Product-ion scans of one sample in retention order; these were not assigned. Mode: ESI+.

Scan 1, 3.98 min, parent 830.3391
m/e	INTENSITY
395.8432	100
378.7641	43
601.0283	38
361.8340	33
635.8884	33
418.8378	31
503.8343	30
483.7103	30
423.6981	29
406.7686	29
441.7073	29
367.8452	29
457.7505	28
472.7880	28
545.8656	28
456.7588	28
510.7958	27
366.8531	26
655.7314	25
352.8398	25
445.7450	24
398.6832	23
635.1786	23
599.9292	22
442.8563	22
619.1099	22
342.7411	21
655.0966	20

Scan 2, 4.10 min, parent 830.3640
m/e	INTENSITY
725.0231	100
692.9911	96
618.8696	81
540.6470	78
306.0529	68
635.7433	62
750.0858	61
700.0336	60
768.9341	59
386.8344	57
396.9206	54
624.0539	54
413.8966	53
452.9380	52
602.4905	51
612.3655	51
400.4774	51
440.2103	51
412.8501	50
499.8655	50
502.1163	49
600.9919	47
470.8349	47
617.8487	45
404.8035	41
459.0553	41
318.7722	39
443.1466	39

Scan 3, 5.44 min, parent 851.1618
m/e	INTENSITY
437.0066	100
438.0057	22
435.0500	13
436.0247	3
439.0558	2

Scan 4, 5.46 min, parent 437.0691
m/e	INTENSITY
419.0258	100
389.1505	31
420.0134	29
405.8971	27
416.8346	27
295.0218	24
375.0218	19
359.8031	18
377.0361	18
342.9594	15
406.8966	15
321.0843	13
373.8968	12
408.9592	9
276.9253	9
301.0841	8
354.8969	8
330.9278	7
337.8655	7
359.0772	7
316.8963	7
201.0207	5
344.9893	4
286.9885	3
279.0689	3

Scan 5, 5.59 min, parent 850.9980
m/e	INTENSITY
436.9805	100
434.9519	50
437.9828	22
418.9778	18
453.0457	17
435.9846	16
454.9758	4
455.9676	3
420.9993	3
439.1070	3
454.1262	3
831.2719	3
468.8981	3
834.2828	3
452.0055	2
453.9102	2
450.9526	2
653.3672	2

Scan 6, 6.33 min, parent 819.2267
m/e	INTENSITY
420.9997	100
418.9706	34
421.9749	23
436.9664	5
404.9716	4
420.0346	4
406.9886	3
438.0158	3
801.4064	3
417.8765	3
402.9435	3
764.7016	3
434.8972	3
403.9594	2
416.9686	2
423.9867	2
802.1813	2
765.3345	2

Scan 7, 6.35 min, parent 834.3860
m/e	INTENSITY
436.9992	100
434.9809	59
421.0513	42
435.9878	25
438.9971	12
420.0305	10
418.9985	10
815.1646	8
816.2178	8
422.9344	6
451.9814	6
438.1286	6
759.0847	5
416.9305	5
421.9123	5
817.1916	4
450.9975	4
642.9961	4
636.9921	4
402.9592	4
364.9796	3
475.0827	3
314.0840	3
422.1536	3
771.2972	3
697.2095	3
421.4656	3
431.2451	3

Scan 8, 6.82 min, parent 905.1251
m/e	INTENSITY
464.0659	100
887.3068	15
446.0950	14
887.6207	13
460.1021	12
850.3142	10
844.3149	9
423.0844	9
886.2780	8
567.1583	8
362.0230	8
886.5717	7
707.1780	7
615.2093	6
508.9844	6
870.1570	6
817.3027	6
529.1155	6
841.3434	6
465.0951	6
885.2894	5
788.2516	5
462.1471	5
773.2096	5
447.1579	5
888.4552	5
869.3365	5
537.1483	5

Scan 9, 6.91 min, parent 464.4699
m/e	INTENSITY
446.0825	100
432.8383	44
447.1154	23
236.9262	8
350.1729	2

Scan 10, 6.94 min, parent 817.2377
m/e	INTENSITY
421.0059	100
419.0022	86
421.9066	16
420.0363	15
402.9897	6
422.0641	5
416.9998	4
797.5065	4
800.2388	4
417.9551	4
759.2994	3
781.3847	3
799.3713	3
405.1127	3
306.9218	3
463.0480	2
798.3275	2
505.9909	2
381.0220	2
782.9282	2
695.8032	2
422.9713	2
599.1157	2

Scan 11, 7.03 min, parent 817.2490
m/e	INTENSITY
421.0283	100
418.9781	83
419.9677	24
422.0129	18
346.8923	4
405.0503	3
797.3423	3
416.9821	3
423.0915	3
799.2277	2

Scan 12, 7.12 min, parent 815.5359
m/e	INTENSITY
419.0066	100
420.0240	17
346.9763	13
420.9816	4
417.0053	4
796.2722	3
317.9601	3
798.3652	3
768.3667	3
796.8757	3
798.0857	3
743.2719	2
478.9593	2
771.2975	2

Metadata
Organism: Fungi
Instrument: amaZon X
Preparation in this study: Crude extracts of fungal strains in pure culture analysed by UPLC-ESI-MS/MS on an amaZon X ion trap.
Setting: root endosphere isolate
Method: UPLC-ESI-MS/MS, amaZon X
Material: crude extract of pure fungal culture
Title: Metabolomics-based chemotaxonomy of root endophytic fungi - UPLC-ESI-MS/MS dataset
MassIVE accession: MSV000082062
